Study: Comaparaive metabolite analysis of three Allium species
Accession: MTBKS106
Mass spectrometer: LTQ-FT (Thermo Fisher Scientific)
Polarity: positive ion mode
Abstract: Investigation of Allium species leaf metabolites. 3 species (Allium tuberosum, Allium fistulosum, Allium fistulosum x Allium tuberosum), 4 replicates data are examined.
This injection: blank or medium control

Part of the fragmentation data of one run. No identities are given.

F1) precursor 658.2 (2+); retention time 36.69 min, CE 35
{[531.9,10000] / [640.1,1351] / [641.3,1031] / [406.1,972] / [613.1,538] / [642.6,538] / [467.2,505]}

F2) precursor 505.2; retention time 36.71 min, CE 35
{[253.2,10000] / [488.9,2974] / [487.1,2527] / [444.4,2363] / [470.9,1009] / [346.1,925] / [393.2,814] / [303.3,805] / [490.9,797] / [446.7,628] / [459.3,611] / [445.6,581] / [477.4,569] / [309.3,568]}

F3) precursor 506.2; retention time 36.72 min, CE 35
{[253.1,10000] / [254.1,8760]}

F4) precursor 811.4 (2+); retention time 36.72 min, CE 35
{[737.0,10000] / [736.3,9785] / [680.5,4917] / [679.8,4514] / [788.2,3286] / [1164.5,2651] / [722.7,2255] / [1165.5,1608] / [1221.5,1136] / [793.2,1107] / [1065.5,1069] / [665.8,1044] / [666.4,920] / [1166.7,853]}

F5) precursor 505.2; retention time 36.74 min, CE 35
{[253.2,10000] / [488.9,7500] / [487.3,4790] / [473.2,2615] / [486.3,1912] / [496.7,1779] / [283.2,1263] / [459.2,1244] / [483.5,1042] / [476.3,1017] / [264.0,1005] / [210.3,994] / [490.9,886] / [372.8,838]}

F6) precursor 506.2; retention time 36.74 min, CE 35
{[254.1,10000] / [253.2,9111] / [488.3,964] / [489.7,815] / [491.1,678] / [493.5,434]}

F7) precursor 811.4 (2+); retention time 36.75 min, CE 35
{[736.6,10000] / [680.1,5942] / [737.5,2600] / [1164.6,1823] / [788.1,1648] / [722.7,1407] / [1165.6,1399] / [681.0,1359] / [666.1,1349] / [793.2,754] / [789.0,753] / [1065.5,683] / [1066.6,641] / [802.0,640]}

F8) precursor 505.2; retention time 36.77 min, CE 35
{[253.1,10000] / [487.2,2834] / [488.9,1687] / [379.4,1174] / [252.5,1092] / [484.9,749] / [303.1,714] / [486.4,651] / [473.0,497] / [406.1,464] / [459.1,452] / [400.9,416] / [489.9,408]}

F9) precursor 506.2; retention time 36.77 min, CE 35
{[253.1,10000] / [254.1,9644] / [489.8,6079] / [488.2,3740] / [474.1,2446] / [490.8,2393] / [462.0,2146] / [487.4,2051] / [497.2,1652] / [307.1,1329] / [492.0,1321] / [447.1,1295] / [377.4,1144] / [470.0,1017]}

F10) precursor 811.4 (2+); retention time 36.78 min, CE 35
{[736.6,10000] / [680.1,4697] / [788.1,1868] / [1164.6,1550] / [737.6,1418] / [722.7,1126] / [793.6,876] / [1165.6,841] / [681.0,801] / [1221.5,737] / [666.6,625] / [665.8,618] / [727.8,605] / [802.1,547]}

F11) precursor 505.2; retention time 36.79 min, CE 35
{[253.2,10000] / [489.0,5923] / [473.1,3164] / [487.2,2515] / [489.9,1881] / [406.3,1704] / [463.3,1306] / [378.8,1165] / [461.9,1125] / [490.9,1049] / [303.3,1026] / [486.4,963] / [459.1,839] / [449.9,622]}

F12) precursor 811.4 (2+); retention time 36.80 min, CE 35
{[736.3,10000] / [737.1,8965] / [679.9,5288] / [680.5,4414] / [788.1,3413] / [1164.5,2678] / [666.1,1770] / [722.7,1667] / [1165.5,1536] / [801.7,1171] / [1065.5,1094] / [1221.6,834] / [793.2,817] / [1222.6,794]}

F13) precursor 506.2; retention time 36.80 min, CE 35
{[254.2,10000] / [490.1,6338] / [253.1,6279] / [473.9,5737] / [487.7,3269] / [464.0,2083] / [492.0,1967] / [488.4,1666] / [505.9,1631] / [410.3,1627] / [470.2,1212] / [463.0,1028] / [446.8,942] / [307.2,894]}

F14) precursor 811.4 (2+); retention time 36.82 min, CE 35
{[737.0,10000] / [736.3,9277] / [680.1,6973] / [788.1,3081] / [1164.5,2817] / [722.6,2529] / [666.1,2332] / [681.1,1920] / [1165.6,1820] / [1221.5,1235] / [793.6,1049] / [1065.5,1017] / [801.7,859] / [789.0,850]}

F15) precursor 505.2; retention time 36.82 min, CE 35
{[473.1,10000] / [487.3,8081] / [488.9,5225] / [253.1,4666] / [490.0,3342] / [486.4,3040] / [490.9,2925] / [303.2,2654] / [352.7,2013] / [249.0,1907] / [302.2,1886] / [387.7,1760] / [432.8,1638] / [459.2,1510]}

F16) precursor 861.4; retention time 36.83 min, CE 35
{[608.8,10000] / [829.3,4819] / [843.2,4746] / [806.9,4041] / [837.9,3276] / [818.0,2467] / [814.1,2445] / [620.1,2161] / [861.6,2155] / [847.4,2114] / [814.9,2003] / [715.3,1829] / [731.0,1774] / [794.9,1774]}

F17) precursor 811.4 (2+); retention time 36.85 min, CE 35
{[736.6,10000] / [679.8,2524] / [680.5,2351] / [737.6,1440] / [1164.6,1355] / [666.1,1159] / [787.9,974] / [1165.6,933] / [788.6,759] / [723.1,720] / [722.4,568] / [1221.5,554] / [1065.5,533] / [1222.6,490]}

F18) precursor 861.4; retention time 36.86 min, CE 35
{[829.3,10000] / [843.7,9067] / [609.2,7681] / [845.9,6934] / [842.7,5366] / [662.1,4556] / [830.0,4219] / [844.5,4026] / [851.2,3640] / [824.8,2952] / [715.3,2185] / [773.0,2122] / [814.6,2070] / [749.0,1680]}

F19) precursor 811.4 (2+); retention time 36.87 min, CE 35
{[736.4,10000] / [680.1,8379] / [737.0,7690] / [1164.5,2878] / [788.1,2688] / [666.1,2247] / [722.6,1854] / [1165.6,1428] / [801.8,1187] / [680.9,1185] / [793.6,1104] / [1065.5,1014] / [1221.5,1006] / [738.0,812]}

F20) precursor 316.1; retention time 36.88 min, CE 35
{[261.1,10000] / [288.2,8984] / [273.1,7954] / [298.1,6929] / [297.3,5693] / [308.1,5454] / [291.1,5024] / [271.9,4211] / [307.0,4038] / [301.1,3718] / [275.0,3557] / [270.0,2722] / [232.2,2499] / [270.9,2494]}

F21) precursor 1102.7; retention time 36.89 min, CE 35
{[666.3,10000] / [665.3,7778] / [1084.6,3611] / [648.4,3181] / [1044.6,2448] / [485.3,2002] / [647.3,1865] / [486.3,1841] / [607.4,823] / [339.3,817] / [971.5,806] / [608.4,754] / [892.5,716] / [1083.7,690]}

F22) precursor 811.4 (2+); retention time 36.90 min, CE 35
{[736.6,10000] / [680.1,4783] / [737.5,1605] / [1164.6,1470] / [722.6,1099] / [666.0,1089] / [788.6,993] / [787.9,948] / [1165.6,825] / [681.0,796] / [793.2,731] / [801.7,697] / [1221.6,680] / [1065.4,562]}

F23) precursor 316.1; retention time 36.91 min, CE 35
{[261.0,10000] / [273.2,9165] / [306.6,7988] / [298.2,7729] / [288.1,3684] / [300.3,3611] / [255.4,3606] / [301.2,3550] / [310.4,2488] / [274.2,2229] / [307.4,2201] / [262.2,1785] / [263.0,1631] / [269.5,1630]}

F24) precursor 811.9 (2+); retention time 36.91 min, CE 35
{[737.0,10000] / [680.3,3689] / [1165.5,1473] / [788.4,1423] / [681.0,1299] / [666.3,971] / [738.0,810] / [802.1,786] / [793.7,777] / [789.1,769] / [722.9,760] / [1164.5,639] / [1066.6,627] / [1222.6,569]}

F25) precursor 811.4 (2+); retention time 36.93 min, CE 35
{[736.6,10000] / [680.5,3625] / [679.8,2764] / [737.5,1992] / [788.1,1779] / [1164.5,1558] / [722.7,1048] / [1165.5,1012] / [1221.6,854] / [666.6,823] / [1065.5,730] / [801.8,622] / [793.2,622] / [665.8,612]}

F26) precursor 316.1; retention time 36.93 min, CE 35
{[261.1,10000] / [274.5,8486] / [298.2,8306] / [297.4,7656] / [301.1,6494] / [288.1,6426] / [308.2,5972] / [307.2,5366] / [287.1,4614] / [273.3,3818] / [272.7,3428] / [290.9,3289] / [114.1,3047] / [279.4,2971]}

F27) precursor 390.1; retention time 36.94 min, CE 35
{[308.0,10000] / [372.3,6025] / [362.3,3164] / [375.5,2783] / [371.4,2625] / [344.1,2556] / [382.0,2244] / [373.4,2107] / [165.1,1661] / [263.1,1486] / [366.9,1458] / [298.1,1396] / [354.0,1316] / [159.7,1306]}

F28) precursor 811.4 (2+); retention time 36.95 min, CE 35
{[736.6,10000] / [680.1,5347] / [737.6,2372] / [788.1,1912] / [1164.5,1790] / [666.0,1418] / [1165.5,1285] / [723.2,1255] / [793.2,1068] / [681.1,1010] / [1065.5,989] / [789.1,897] / [801.7,806] / [1221.7,771]}

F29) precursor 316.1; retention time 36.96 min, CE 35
{[260.9,10000] / [297.1,4512] / [298.1,3826] / [288.2,3247] / [273.0,2646] / [176.2,2386] / [246.4,2184] / [299.2,2142] / [306.6,2028] / [300.4,1716] / [252.1,1608] / [251.1,1473] / [258.4,1472] / [274.1,1339]}

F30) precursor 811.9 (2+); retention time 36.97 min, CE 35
{[736.8,10000] / [680.3,5132] / [737.5,4233] / [788.6,2341] / [681.1,2089] / [1165.5,1519] / [666.5,1421] / [722.8,1371] / [1164.7,1043] / [802.2,1011] / [1222.6,657] / [1166.7,628] / [793.8,594] / [1066.5,592]}

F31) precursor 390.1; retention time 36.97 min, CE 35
{[308.0,10000] / [372.2,4038] / [298.0,3369] / [371.6,2766] / [321.9,2361] / [343.5,2340] / [347.0,1975] / [349.2,1904] / [375.7,1838] / [346.3,1422] / [335.0,1091] / [347.7,1021] / [381.2,1019] / [367.0,950]}

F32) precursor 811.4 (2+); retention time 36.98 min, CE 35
{[736.6,10000] / [680.5,2871] / [679.8,2651] / [788.1,1614] / [1164.5,1515] / [737.6,1443] / [666.1,1353] / [722.7,1188] / [1165.5,1097] / [1065.5,953] / [1221.5,593] / [793.2,588] / [794.0,475] / [1222.6,461]}

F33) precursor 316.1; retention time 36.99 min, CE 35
{[261.0,10000] / [297.5,3086] / [283.3,3027] / [298.2,2617] / [273.1,1943] / [288.6,1685] / [152.3,1556] / [308.2,1469] / [287.7,1414] / [307.2,1411] / [274.9,1294] / [302.3,1181] / [270.0,1179] / [300.4,1161]}

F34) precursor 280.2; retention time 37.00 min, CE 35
{[265.0,10000] / [249.1,1954]}

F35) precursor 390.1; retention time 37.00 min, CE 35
{[308.0,10000] / [371.6,4995] / [372.3,4832] / [321.9,3521] / [298.0,2922] / [344.2,2810] / [297.1,2603] / [348.8,2035] / [333.5,1927] / [346.3,1622] / [374.4,1448] / [375.3,1420] / [382.7,1348] / [312.5,1328]}

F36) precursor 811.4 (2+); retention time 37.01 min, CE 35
{[736.6,10000] / [680.1,4668] / [737.5,2184] / [788.1,1896] / [1164.6,1864] / [722.7,1318] / [681.0,1184] / [1165.6,920] / [666.6,801] / [793.1,714] / [665.7,694] / [1065.5,643] / [1221.6,541] / [801.7,529]}

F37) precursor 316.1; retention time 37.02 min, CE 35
{[261.2,10000] / [298.4,6089] / [273.1,4878] / [288.0,3879] / [294.2,3181] / [274.3,2935] / [297.5,2546] / [307.7,2542] / [284.7,2529] / [269.4,2422] / [270.1,2322] / [300.4,1727] / [304.0,1500] / [256.5,1466]}

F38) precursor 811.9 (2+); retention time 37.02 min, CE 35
{[736.9,10000] / [680.2,4314] / [737.6,3293] / [681.1,2124] / [788.3,1630] / [1165.5,1627] / [722.8,1370] / [666.3,1163] / [789.0,1028] / [793.7,989] / [1222.5,807] / [1066.5,761] / [802.2,727] / [1166.6,672]}

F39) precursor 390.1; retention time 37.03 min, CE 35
{[308.1,10000] / [372.2,2737] / [375.0,2029] / [343.5,1884] / [344.2,1832] / [298.3,1637] / [321.9,1539] / [371.3,1212] / [373.4,1176] / [349.2,1093] / [362.3,1059] / [347.4,897] / [319.5,862] / [296.9,853]}

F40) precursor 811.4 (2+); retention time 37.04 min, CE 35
{[737.0,10000] / [736.3,9263] / [680.5,5103] / [679.8,4587] / [788.1,2974] / [1164.6,2642] / [666.1,2067] / [722.6,1985] / [1165.6,1661] / [1065.5,1162] / [793.6,1139] / [801.7,1094] / [1221.5,947] / [789.1,905]}

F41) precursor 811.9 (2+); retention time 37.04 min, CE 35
{[736.8,10000] / [680.3,4888] / [737.5,4253] / [788.6,2274] / [1165.5,1976] / [681.0,1669] / [723.0,1544] / [666.3,1255] / [802.2,1050] / [1222.6,940] / [793.7,898] / [1066.5,814] / [1164.4,727] / [1166.6,704]}

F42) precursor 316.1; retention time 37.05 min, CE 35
{[261.1,10000] / [273.1,5781] / [298.2,3916] / [256.2,3306] / [190.0,3254] / [308.4,2532] / [301.5,2043] / [279.1,1971] / [270.2,1851] / [297.6,1509] / [307.4,1469] / [309.3,1350] / [168.2,1296] / [288.1,1260]}

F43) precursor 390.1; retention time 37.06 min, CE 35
{[308.1,10000] / [372.2,2903] / [322.0,2805] / [298.1,2605] / [371.2,2222] / [375.1,2092] / [344.1,1903] / [343.3,1891] / [355.2,1525] / [321.4,1443] / [251.4,1305] / [329.8,1193] / [348.6,1135] / [335.1,1088]}

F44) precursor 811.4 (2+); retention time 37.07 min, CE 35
{[737.0,10000] / [736.3,8853] / [679.8,5200] / [680.5,4336] / [788.1,3218] / [1164.5,2413] / [722.7,2366] / [666.1,1873] / [1165.6,1824] / [793.2,1158] / [1065.5,1155] / [1221.6,1096] / [801.7,943] / [1222.6,739]}

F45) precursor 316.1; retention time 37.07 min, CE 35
{[261.2,10000] / [273.0,6353] / [287.7,3533] / [288.6,1764] / [298.2,1754] / [250.1,1542] / [274.2,1520] / [297.6,1458] / [258.3,1429] / [301.3,1373] / [274.9,1342] / [300.4,1232] / [281.1,1231] / [260.5,1190]}

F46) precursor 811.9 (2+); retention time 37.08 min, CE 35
{[737.0,10000] / [680.3,4053] / [1165.6,1396] / [681.1,1392] / [788.4,1292] / [666.5,1081] / [738.0,1058] / [722.8,972] / [789.1,756] / [1222.6,652] / [1164.6,592] / [802.2,580] / [1066.6,580] / [1166.6,572]}

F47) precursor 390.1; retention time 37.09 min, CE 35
{[308.0,10000] / [372.3,3872] / [344.2,2435] / [371.5,2001] / [334.9,1949] / [380.9,1671] / [298.1,1536] / [322.0,1237] / [375.0,1060] / [376.0,1022] / [346.1,928] / [349.2,926] / [361.8,866] / [369.1,819]}

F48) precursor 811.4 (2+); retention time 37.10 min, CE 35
{[736.4,10000] / [737.2,9194] / [680.1,7300] / [788.1,3152] / [1164.6,2661] / [722.7,2218] / [1165.6,1466] / [666.5,1298] / [681.0,1247] / [1065.5,1144] / [793.1,986] / [1221.6,895] / [801.7,853] / [1222.6,846]}

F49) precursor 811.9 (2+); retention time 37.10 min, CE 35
{[737.0,10000] / [680.3,3499] / [1165.5,1542] / [788.4,1373] / [681.0,1365] / [666.3,938] / [722.8,897] / [789.0,836] / [738.0,718] / [802.3,715] / [793.7,697] / [1164.5,637] / [1222.6,629] / [1166.6,599]}

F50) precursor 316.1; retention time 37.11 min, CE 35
{[261.0,10000] / [300.0,3582] / [279.0,3154] / [298.2,3062] / [288.3,3049] / [304.9,2991] / [301.1,2969] / [279.9,2654] / [270.1,2612] / [217.0,2366] / [273.0,2280] / [297.2,2247] / [294.3,1952] / [273.9,1752]}

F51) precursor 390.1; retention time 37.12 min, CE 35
{[307.9,10000] / [372.3,3845] / [322.1,2505] / [371.4,2476] / [334.9,1973] / [363.2,1532] / [361.9,1458] / [381.2,1445] / [360.2,1295] / [344.2,1085] / [347.2,1085] / [298.1,1005] / [343.0,885] / [380.2,881]}

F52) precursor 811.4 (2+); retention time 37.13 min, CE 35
{[737.1,10000] / [736.3,8325] / [680.1,6553] / [788.2,2036] / [666.1,1931] / [1164.6,1891] / [1165.6,1617] / [722.6,1589] / [681.0,1490] / [1221.5,1105] / [801.7,1078] / [1065.5,782] / [789.0,692] / [793.7,667]}

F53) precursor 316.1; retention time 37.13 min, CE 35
{[260.9,10000] / [297.3,5708] / [273.1,4336] / [288.1,4131] / [308.1,2437] / [306.9,2412] / [250.0,2284] / [295.7,2023] / [133.0,1794] / [287.3,1631] / [226.1,1459] / [301.1,1458] / [271.2,1434] / [289.1,1355]}

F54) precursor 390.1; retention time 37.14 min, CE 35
{[307.9,10000] / [372.2,4841] / [344.0,3755] / [322.1,3425] / [349.1,2727] / [359.7,2612] / [298.2,2374] / [375.0,2185] / [334.8,2108] / [371.3,1984] / [346.2,1825] / [361.0,1678] / [317.2,1498] / [163.9,1282]}

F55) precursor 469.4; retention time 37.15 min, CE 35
{[424.9,10000] / [453.0,5942] / [454.0,5684] / [426.0,5459] / [451.2,3682] / [428.0,3420] / [355.2,1125] / [445.4,1025] / [455.0,1014] / [452.2,924] / [368.4,836] / [423.2,795] / [469.0,668] / [343.2,663]}

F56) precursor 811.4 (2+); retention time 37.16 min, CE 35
{[736.3,10000] / [680.1,8726] / [736.9,8296] / [788.1,3777] / [1164.5,3047] / [737.5,2502] / [722.7,2258] / [666.5,1949] / [793.6,1921] / [681.0,1731] / [1165.6,1617] / [1065.5,1434] / [1222.5,1044] / [665.8,922]}

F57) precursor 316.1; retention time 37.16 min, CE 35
{[261.0,10000] / [298.2,5063] / [275.1,3647] / [297.4,2915] / [288.2,2156] / [246.3,1599] / [307.1,1569] / [287.6,1298] / [295.2,1272] / [222.3,1142] / [250.0,965] / [270.4,960] / [304.1,948] / [262.2,946]}

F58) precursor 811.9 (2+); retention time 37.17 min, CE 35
{[736.9,10000] / [680.2,3833] / [788.6,1827] / [681.0,1433] / [1165.6,1400] / [666.5,894] / [722.8,821] / [738.0,722] / [793.6,648] / [1164.7,622] / [802.2,569] / [1222.6,557] / [1166.6,551] / [1066.5,489]}

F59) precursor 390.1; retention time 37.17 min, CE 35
{[308.0,10000] / [371.5,7231] / [372.3,6841] / [321.8,5571] / [298.1,5063] / [382.6,3586] / [276.7,3174] / [344.3,2776] / [346.1,2438] / [348.8,2238] / [297.2,1934] / [343.5,1926] / [335.0,1871] / [380.8,1434]}

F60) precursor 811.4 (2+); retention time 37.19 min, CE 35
{[736.6,10000] / [680.2,5674] / [737.5,2556] / [788.6,1536] / [1165.5,1356] / [681.1,1292] / [723.0,1287] / [1164.5,1265] / [787.8,1201] / [665.8,911] / [666.5,790] / [722.4,676] / [1066.5,643] / [793.2,614]}
